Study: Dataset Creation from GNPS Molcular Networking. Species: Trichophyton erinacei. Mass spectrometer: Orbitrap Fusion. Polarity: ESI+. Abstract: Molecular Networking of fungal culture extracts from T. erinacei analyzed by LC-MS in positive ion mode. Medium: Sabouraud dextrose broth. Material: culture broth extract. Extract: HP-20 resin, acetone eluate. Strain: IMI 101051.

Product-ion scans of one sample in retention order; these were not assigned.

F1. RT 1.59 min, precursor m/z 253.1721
(112.0720,62)  (140.1411,42)  (164.0630,11)  (182.1180,17)  (183.1401,14)  (192.1241,78)  (193.0901,122)  (194.1121,18)  (207.1901,15)  (210.1181,999)  (211.1171,425)  (212.2011,35)  (224.0850,27)  (225.1391,282)  (226.0721,45)  (234.1181,12)  (235.1641,80)  (236.1600,73)

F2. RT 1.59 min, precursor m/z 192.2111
(67.9841,58)  (69.9301,32)  (98.0731,47)  (125.0891,53)  (126.0721,13)  (147.0431,157)  (149.1321,18)  (150.1210,21)  (164.0681,999)  (165.0490,330)  (174.1551,67)  (175.1781,139)  (176.0651,19)

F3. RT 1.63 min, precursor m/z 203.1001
(112.9511,250)  (143.0770,519)  (175.9420,35)  (185.0621,999)

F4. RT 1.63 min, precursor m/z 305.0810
(142.8791,12)  (185.0221,29)  (203.0081,26)  (245.0831,999)  (246.1170,101)  (275.0701,153)  (276.1301,22)

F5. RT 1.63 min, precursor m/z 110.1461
(79.9141,50)  (80.8630,66)  (83.0241,591)  (93.0150,999)

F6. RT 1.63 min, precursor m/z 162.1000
(55.8950,15)  (95.0401,230)  (108.1350,16)  (118.0570,107)  (119.0090,52)  (120.0591,23)  (133.0711,119)  (134.0921,39)  (135.0981,999)  (136.0631,55)  (145.1181,218)  (146.0681,13)  (147.1680,12)

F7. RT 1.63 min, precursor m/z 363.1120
(201.0440,34)  (211.1830,35)  (219.1671,66)  (264.0941,31)  (294.0530,37)  (297.1271,530)  (298.0280,36)  (314.1561,35)  (315.1161,44)  (316.2821,47)  (317.1451,38)  (318.0651,51)  (327.0930,141)  (327.9571,43)  (334.1311,35)  (344.1190,313)  (345.1701,999)  (346.1021,178)

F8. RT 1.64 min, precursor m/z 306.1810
(113.0150,16)  (160.9730,15)  (163.9330,17)  (194.1621,25)  (195.1081,999)  (196.0850,180)  (198.1650,14)  (246.2390,31)  (261.1201,112)  (262.0310,65)  (277.1190,19)  (278.0150,14)  (287.9971,81)  (289.1741,309)  (289.9450,18)

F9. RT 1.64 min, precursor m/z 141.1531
(70.0631,999)  (70.9710,39)  (72.0191,76)  (84.0800,128)  (85.0150,65)  (96.0670,63)  (98.0431,713)  (109.0110,41)  (110.0600,71)  (111.0740,41)  (123.0410,99)  (123.9890,176)

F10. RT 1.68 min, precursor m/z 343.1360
(127.0511,90)  (252.0830,87)  (264.1051,113)  (277.1221,100)  (284.1250,64)  (289.0130,90)  (294.1960,126)  (295.1451,163)  (296.1241,197)  (298.1271,106)  (306.9760,70)  (312.1520,96)  (313.1770,143)  (314.1511,96)  (324.1360,706)  (325.1411,999)  (326.1230,153)  (328.8051,62)

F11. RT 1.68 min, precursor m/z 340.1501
(155.1161,110)  (186.0850,97)  (208.1411,204)  (250.0971,172)  (266.0850,570)  (279.0350,110)  (280.1120,372)  (280.9520,97)  (287.1201,125)  (292.0331,131)  (295.1801,166)  (296.2050,96)  (304.2171,518)  (305.1110,347)  (310.1161,102)  (313.1271,118)  (322.1891,999)  (323.0901,586)

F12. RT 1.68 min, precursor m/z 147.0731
(56.9830,16)  (60.9510,41)  (69.0361,999)  (71.0411,17)  (81.0021,48)  (83.0060,32)  (85.0620,73)  (91.0031,18)  (99.0331,239)  (101.0621,12)  (103.0501,62)  (111.0551,207)  (117.0651,221)  (129.0731,382)

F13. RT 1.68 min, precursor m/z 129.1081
(54.9450,56)  (56.9861,234)  (60.9770,45)  (68.8991,999)  (71.0001,80)  (72.9971,33)  (80.9841,370)  (83.0581,463)  (85.0830,111)  (99.0571,881)  (100.0420,36)  (101.1320,71)  (110.9661,973)  (112.0610,17)

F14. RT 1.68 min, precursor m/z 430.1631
(286.1831,92)  (287.0511,11)  (310.0421,15)  (315.1271,70)  (352.1320,19)  (364.1451,159)  (365.0230,30)  (366.1141,16)  (376.0901,33)  (377.1671,11)  (394.1490,122)  (395.1711,27)  (411.4181,11)  (412.1760,999)  (413.1350,155)

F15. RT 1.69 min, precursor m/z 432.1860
(227.1250,30)  (271.2001,32)  (287.1930,74)  (288.1311,107)  (313.0201,30)  (316.2541,40)  (342.1431,149)  (365.1511,113)  (366.1530,143)  (367.1730,73)  (371.0171,41)  (384.1831,40)  (395.1651,95)  (396.2461,144)  (397.1090,81)  (413.1820,852)  (414.1750,999)  (415.1901,306)

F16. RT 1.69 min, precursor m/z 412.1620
(261.0081,62)  (261.9791,12)  (286.1341,27)  (296.1581,15)  (297.1271,68)  (298.0240,18)  (352.0670,38)  (364.1081,999)  (365.0710,78)  (365.8741,12)  (376.1411,232)  (377.1711,42)  (382.1581,15)  (394.1651,551)  (395.0891,76)  (396.0251,15)

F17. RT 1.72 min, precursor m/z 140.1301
(70.0171,14)  (79.9660,12)  (84.0531,920)  (94.9971,42)  (96.0740,121)  (97.1120,39)  (112.0841,71)  (112.9581,16)  (122.1161,999)  (123.0211,71)

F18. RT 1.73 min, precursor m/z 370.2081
(179.1141,12)  (207.1021,85)  (208.1181,19)  (209.0990,13)  (226.1081,90)  (227.0951,13)  (304.1411,999)  (305.1471,181)  (316.2041,54)  (317.0991,13)  (322.1431,11)  (334.1711,490)  (335.1570,89)  (351.0271,12)  (352.1521,427)  (353.1041,102)

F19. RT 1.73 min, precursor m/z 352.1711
(110.0711,25)  (179.1390,108)  (206.2381,11)  (207.1651,520)  (209.1891,47)  (223.0330,13)  (252.0900,11)  (260.8620,12)  (263.1600,11)  (268.1440,54)  (304.1750,789)  (305.0491,68)  (306.2641,18)  (316.1261,195)  (316.9341,11)  (333.3210,24)  (334.1900,999)  (335.1390,71)

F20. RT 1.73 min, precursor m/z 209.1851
(67.0511,18)  (70.0541,147)  (84.0961,335)  (84.9641,12)  (97.0641,14)  (112.1041,73)  (125.0741,999)  (126.0600,38)  (153.0741,138)  (154.0421,20)  (164.0951,16)  (181.1911,562)  (182.1611,52)  (191.1810,18)

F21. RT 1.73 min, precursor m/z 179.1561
(70.0440,293)  (84.8780,120)  (96.1210,135)  (103.0220,76)  (105.0720,155)  (107.1051,83)  (110.0670,320)  (119.0111,148)  (131.1211,737)  (132.0980,75)  (133.0320,268)  (134.0641,226)  (135.0221,210)  (149.0580,386)  (151.0400,184)  (161.1240,999)  (162.1871,836)  (163.0230,119)

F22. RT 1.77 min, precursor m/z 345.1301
(192.1770,31)  (194.1500,35)  (196.0640,57)  (207.1420,41)  (212.2020,34)  (245.2760,40)  (247.0620,59)  (257.2030,39)  (270.0360,45)  (277.1960,42)  (283.1810,43)  (297.0950,999)  (298.1091,96)  (309.2740,69)  (310.7400,56)  (316.2600,37)  (318.0581,218)  (327.1341,503)

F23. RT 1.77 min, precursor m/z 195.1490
(70.0261,148)  (97.0801,166)  (98.0671,158)  (125.0871,259)  (126.1411,15)  (149.1621,23)  (152.8861,14)  (166.1200,866)  (167.0911,999)  (168.1481,80)  (176.1311,38)  (177.1201,51)

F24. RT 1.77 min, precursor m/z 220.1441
(81.0060,18)  (94.9071,19)  (121.0710,70)  (136.1150,15)  (149.1221,299)  (149.9760,22)  (151.0281,84)  (152.0711,45)  (177.1721,999)  (178.1490,30)  (189.0380,44)  (191.0721,105)  (192.2090,29)  (201.9960,16)  (203.2110,18)

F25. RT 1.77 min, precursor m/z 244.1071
(72.0730,16)  (97.0351,229)  (98.0260,13)  (112.1400,36)  (125.0891,13)  (143.0411,127)  (150.0241,162)  (154.0941,18)  (168.0881,126)  (180.1461,41)  (184.0841,11)  (196.1621,780)  (197.1511,48)  (198.1121,999)  (199.0921,68)  (200.0861,12)  (216.0841,64)  (226.1091,48)

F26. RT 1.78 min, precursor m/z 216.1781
(74.0361,42)  (84.0471,999)  (85.0191,114)  (86.0131,167)  (96.1350,74)  (99.0860,44)  (113.0380,67)  (114.1130,151)  (126.1311,128)  (127.0311,95)  (138.1081,107)  (144.1030,66)  (156.1311,318)  (180.1411,140)  (187.1221,45)  (188.0901,86)  (198.1191,641)  (199.0370,84)

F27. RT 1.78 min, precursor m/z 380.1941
(167.1411,61)  (188.1911,73)  (195.0970,794)  (196.0201,138)  (289.1271,61)  (290.1660,237)  (292.1941,66)  (306.1190,999)  (307.1700,258)  (320.1960,290)  (321.1960,67)  (344.1920,316)  (345.2010,112)  (350.2191,127)  (353.1121,69)  (361.1870,68)  (362.1891,370)  (363.1111,215)

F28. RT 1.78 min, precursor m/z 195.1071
(69.9330,71)  (98.0581,137)  (99.0910,21)  (122.0240,11)  (125.0571,236)  (126.0941,16)  (152.9481,11)  (166.1911,108)  (167.1011,999)  (168.1231,114)

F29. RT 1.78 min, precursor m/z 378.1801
(193.1150,63)  (196.0891,43)  (210.0291,45)  (211.0611,45)  (215.8831,49)  (234.1811,46)  (235.2021,150)  (238.2851,54)  (267.0680,43)  (289.1960,66)  (312.1911,260)  (313.2591,60)  (342.0791,246)  (348.2090,44)  (351.0150,59)  (359.1031,54)  (360.1571,999)  (361.1610,524)

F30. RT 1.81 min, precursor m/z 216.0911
(72.0610,170)  (84.0901,349)  (97.0480,999)  (99.0650,76)  (122.0140,97)  (134.0480,68)  (136.9930,74)  (140.0951,265)  (143.0661,277)  (143.9341,80)  (149.1370,174)  (168.0281,665)  (168.9200,82)  (170.1051,712)  (186.0961,110)  (188.1671,172)  (189.1381,112)  (198.0641,334)

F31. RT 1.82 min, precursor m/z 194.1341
(70.0470,113)  (97.0641,220)  (97.9531,83)  (122.9260,10)  (125.1071,51)  (152.1481,23)  (166.0971,999)  (166.9901,164)

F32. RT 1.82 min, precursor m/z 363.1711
(195.1681,98)  (196.0571,24)  (201.9940,20)  (219.1021,67)  (220.0170,31)  (285.2480,20)  (297.1631,593)  (298.1190,39)  (306.1501,20)  (318.1100,29)  (326.1960,20)  (327.1391,135)  (332.1741,26)  (334.1861,28)  (335.2910,22)  (344.1781,156)  (345.1631,999)  (346.0611,223)

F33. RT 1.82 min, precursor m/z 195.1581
(70.0381,73)  (97.0840,20)  (98.1261,134)  (125.1160,234)  (125.9831,10)  (139.0070,15)  (153.0670,15)  (166.1461,49)  (167.0561,999)  (167.9400,164)  (178.0871,14)

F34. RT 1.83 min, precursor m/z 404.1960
(259.1660,70)  (260.0911,121)  (286.1121,26)  (337.1891,174)  (338.1740,698)  (339.0441,128)  (340.9470,24)  (350.1490,75)  (356.2111,30)  (359.0970,37)  (367.1371,125)  (368.2261,936)  (369.1871,97)  (375.3661,24)  (377.2090,40)  (385.1230,164)  (386.2211,999)  (387.1940,181)

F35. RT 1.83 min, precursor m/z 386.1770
(220.0821,68)  (221.0921,57)  (240.1210,50)  (241.0950,53)  (287.0861,108)  (305.1190,234)  (321.1530,244)  (322.0851,69)  (323.1490,216)  (332.1611,65)  (333.1161,170)  (338.1331,584)  (339.1441,215)  (350.1311,494)  (351.2401,125)  (367.0571,88)  (368.1341,999)  (369.1371,313)

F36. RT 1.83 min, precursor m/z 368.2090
(178.1030,166)  (179.0281,69)  (194.1281,107)  (201.1421,120)  (221.1481,554)  (222.0561,103)  (239.1481,71)  (240.0541,103)  (244.1220,120)  (255.1051,523)  (305.1441,162)  (322.1971,183)  (323.1810,87)  (333.1581,549)  (338.0901,73)  (350.1471,999)  (351.1571,709)  (352.1620,134)

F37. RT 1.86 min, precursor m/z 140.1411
(56.0231,217)  (70.1001,55)  (71.9550,47)  (78.9900,33)  (81.9800,49)  (85.9741,55)  (93.9920,33)  (95.1140,488)  (96.0961,999)  (97.0610,204)  (109.0680,67)  (111.0540,37)  (112.0090,541)  (113.0430,105)  (121.0871,47)  (123.1331,637)

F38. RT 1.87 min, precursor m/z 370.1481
(207.1601,96)  (226.1691,98)  (238.1251,26)  (304.1781,999)  (305.1431,114)  (316.1790,45)  (321.0851,37)  (322.1021,35)  (323.1481,68)  (324.1411,19)  (325.1581,32)  (334.2301,441)  (335.1941,62)  (340.1171,20)  (343.1250,30)  (351.1620,102)  (352.1460,555)  (353.0781,126)

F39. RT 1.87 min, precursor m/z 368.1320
(266.2061,57)  (279.2101,83)  (294.1841,87)  (305.0820,66)  (320.1831,123)  (321.2111,108)  (322.1571,271)  (323.1091,226)  (324.1971,56)  (325.1860,56)  (332.2090,151)  (333.1991,60)  (339.1381,112)  (340.0760,112)  (341.1631,58)  (350.1481,999)  (351.0660,389)  (352.1511,66)

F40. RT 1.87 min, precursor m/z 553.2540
(189.1240,128)  (268.1501,292)  (286.1100,999)  (326.0760,74)  (343.1480,122)  (343.9431,75)  (365.1701,84)  (383.1630,182)  (450.1741,163)  (455.1331,75)  (456.1461,960)  (457.1001,146)  (459.1430,55)  (466.1710,413)  (467.1050,173)  (478.2320,61)  (517.2170,172)  (544.7190,99)

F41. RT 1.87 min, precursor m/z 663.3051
(420.3970,114)  (491.2941,121)  (549.1750,178)  (582.7411,133)  (588.2911,200)  (591.1670,133)  (626.4431,120)  (627.1510,208)  (628.1171,127)  (630.8281,115)  (633.4420,115)  (636.2980,178)  (638.9011,169)  (644.2200,125)  (645.2391,999)  (645.9980,786)  (653.6750,303)  (654.3550,202)

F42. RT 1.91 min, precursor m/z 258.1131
(81.0421,20)  (86.0621,42)  (97.0731,207)  (112.0821,51)  (143.0581,166)  (154.0441,31)  (156.0501,35)  (164.1291,135)  (166.0991,27)  (168.1131,26)  (182.1800,127)  (184.0690,66)  (194.1261,40)  (202.1171,56)  (210.1330,867)  (212.1621,999)  (230.1431,57)  (240.1121,41)

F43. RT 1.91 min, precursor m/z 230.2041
(88.1241,116)  (99.1111,127)  (100.0881,139)  (110.0581,253)  (122.0741,113)  (127.1201,144)  (128.1100,229)  (140.1090,84)  (152.0651,247)  (153.1210,100)  (156.0361,80)  (170.1291,459)  (174.0680,88)  (183.0491,79)  (194.1511,264)  (202.2501,107)  (212.1620,999)  (213.1791,98)

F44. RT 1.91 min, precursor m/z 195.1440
(70.0291,125)  (97.0781,94)  (98.0591,189)  (125.0531,211)  (125.9771,12)  (149.0830,13)  (150.0111,10)  (153.1010,12)  (166.1181,475)  (167.1061,999)  (168.1491,94)  (176.2101,14)

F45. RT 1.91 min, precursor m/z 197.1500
(70.0311,62)  (99.1060,29)  (123.1440,20)  (124.9760,32)  (126.0430,131)  (150.0271,20)  (151.0561,27)  (152.1831,27)  (153.0510,13)  (167.0920,72)  (168.0771,780)  (169.0931,999)  (170.0741,43)

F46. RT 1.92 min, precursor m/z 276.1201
(86.1231,36)  (88.0181,13)  (132.1211,119)  (144.0701,41)  (210.1090,13)  (212.1570,11)  (220.0581,15)  (228.1241,15)  (230.1201,361)  (231.0231,16)  (247.2941,20)  (248.1980,309)  (258.1431,999)  (259.1850,23)

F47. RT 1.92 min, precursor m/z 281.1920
(96.1230,80)  (108.0710,22)  (117.0300,31)  (122.0971,134)  (123.1610,19)  (135.1390,45)  (164.0911,999)  (165.1221,152)  (168.1271,857)  (169.0120,101)  (192.1681,32)  (210.2121,134)  (235.1171,477)  (236.1671,116)  (253.1501,18)  (262.2710,25)  (263.0500,30)  (264.1981,11)

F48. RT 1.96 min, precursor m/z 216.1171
(97.0021,999)  (98.0691,83)  (122.0121,108)  (125.9690,78)  (131.1040,78)  (137.1431,209)  (140.1611,212)  (143.0101,573)  (144.0051,111)  (149.0931,214)  (168.0461,546)  (169.0190,111)  (170.1160,727)  (172.1510,130)  (188.0850,421)  (189.0851,424)  (197.9951,294)  (198.9671,86)

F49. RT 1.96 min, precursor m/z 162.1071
(72.0100,23)  (80.0060,36)  (81.0720,51)  (95.0091,178)  (115.8920,26)  (116.9380,53)  (118.0751,225)  (119.0530,75)  (133.1720,95)  (134.0190,301)  (135.1370,999)  (135.9641,84)  (140.9200,39)  (145.1891,413)

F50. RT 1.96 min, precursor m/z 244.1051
(96.9981,186)  (112.0130,45)  (141.1131,122)  (143.0271,146)  (150.1021,174)  (168.1101,122)  (169.0491,90)  (180.0840,48)  (195.1901,77)  (196.1201,837)  (197.1321,79)  (198.1451,999)  (199.1661,110)  (215.0551,116)  (216.0891,228)  (217.1991,41)  (225.0671,67)  (226.0731,168)

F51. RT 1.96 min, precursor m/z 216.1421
(84.0541,999)  (85.0481,134)  (86.0910,275)  (96.1120,184)  (113.0211,165)  (114.0801,198)  (120.0811,259)  (127.0320,206)  (138.0971,148)  (144.1360,150)  (156.1461,343)  (169.0441,190)  (174.0500,119)  (180.1021,151)  (187.1041,342)  (188.1051,131)  (198.0751,799)  (199.0191,147)

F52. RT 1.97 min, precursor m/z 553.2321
(181.1250,63)  (189.0780,215)  (211.0941,53)  (268.1140,265)  (286.1080,729)  (287.0751,198)  (343.1601,344)  (365.0550,209)  (366.0020,53)  (382.1941,67)  (422.1901,54)  (451.1871,82)  (455.3271,69)  (456.2520,999)  (457.1141,274)  (466.1970,466)  (478.1530,71)  (535.3110,73)

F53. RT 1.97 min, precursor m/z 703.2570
(381.8201,159)  (418.1591,999)  (419.1490,306)  (496.4241,139)  (589.3691,123)  (607.1430,147)  (624.1290,163)  (638.4410,168)  (658.2181,160)  (666.2711,693)  (667.9440,209)  (672.1600,164)  (675.2231,137)  (678.6320,169)  (684.2240,570)  (685.2090,822)  (686.2801,756)  (687.4620,300)

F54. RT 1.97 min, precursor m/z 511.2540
(170.9221,88)  (242.1711,142)  (270.1721,116)  (284.1211,107)  (286.0970,109)  (311.2180,203)  (322.9131,207)  (324.1241,91)  (339.0580,341)  (341.1730,513)  (342.0781,116)  (378.2211,91)  (396.1821,893)  (397.1161,147)  (414.1581,999)  (415.2480,210)  (437.2671,116)  (493.1991,127)

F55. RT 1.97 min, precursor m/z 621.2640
(335.1181,249)  (342.1430,109)  (458.9400,130)  (469.8251,122)  (489.0331,169)  (507.2060,232)  (508.1350,146)  (557.4440,137)  (574.1971,192)  (576.2820,199)  (584.1661,332)  (585.2690,358)  (592.2421,126)  (602.1801,709)  (603.2150,999)  (604.1821,641)  (605.1931,235)  (611.9930,177)

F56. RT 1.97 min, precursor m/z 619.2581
(335.1601,302)  (493.0400,98)  (509.2790,126)  (522.7531,166)  (545.2521,112)  (547.0450,125)  (553.1790,200)  (555.5541,140)  (565.0760,104)  (583.2820,492)  (584.2291,125)  (586.7640,119)  (589.1710,108)  (592.2140,131)  (601.2531,999)  (602.2170,791)  (603.2881,98)  (610.4211,104)

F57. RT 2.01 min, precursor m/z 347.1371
(203.1841,103)  (234.1631,22)  (280.3470,35)  (281.1990,514)  (282.1460,14)  (288.1121,18)  (298.1181,28)  (298.9340,13)  (300.1301,19)  (302.1140,18)  (303.1120,17)  (311.1100,79)  (318.1320,35)  (319.1110,30)  (320.1051,18)  (328.0981,114)  (329.1580,999)  (330.0951,69)

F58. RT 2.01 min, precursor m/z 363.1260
(195.1691,169)  (218.1131,69)  (219.1220,64)  (236.0971,46)  (238.1551,46)  (247.0350,44)  (296.2961,129)  (297.1571,639)  (298.0791,69)  (315.0981,65)  (316.0781,54)  (320.0941,43)  (327.1481,144)  (334.1310,52)  (335.2321,50)  (344.1750,505)  (345.1490,999)  (346.0681,176)

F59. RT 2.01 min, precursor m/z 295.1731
(104.8891,17)  (131.8891,12)  (133.0181,22)  (150.1101,668)  (151.1791,35)  (180.9860,12)  (196.1731,470)  (197.1360,44)  (198.0841,19)  (227.1050,20)  (238.0140,13)  (249.1751,999)  (250.2151,103)  (266.2851,12)  (267.1490,24)  (268.0650,13)  (277.2131,60)  (279.1811,11)

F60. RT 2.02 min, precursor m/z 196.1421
(69.9961,98)  (84.0560,68)  (86.0290,285)  (112.0530,54)  (113.0221,214)  (124.0870,54)  (138.1100,151)  (150.0801,999)  (151.0581,170)  (152.0471,102)  (153.0771,77)  (166.0871,460)  (167.1480,176)  (168.0631,700)  (169.0821,133)  (177.0491,134)  (178.1101,254)  (179.1131,237)
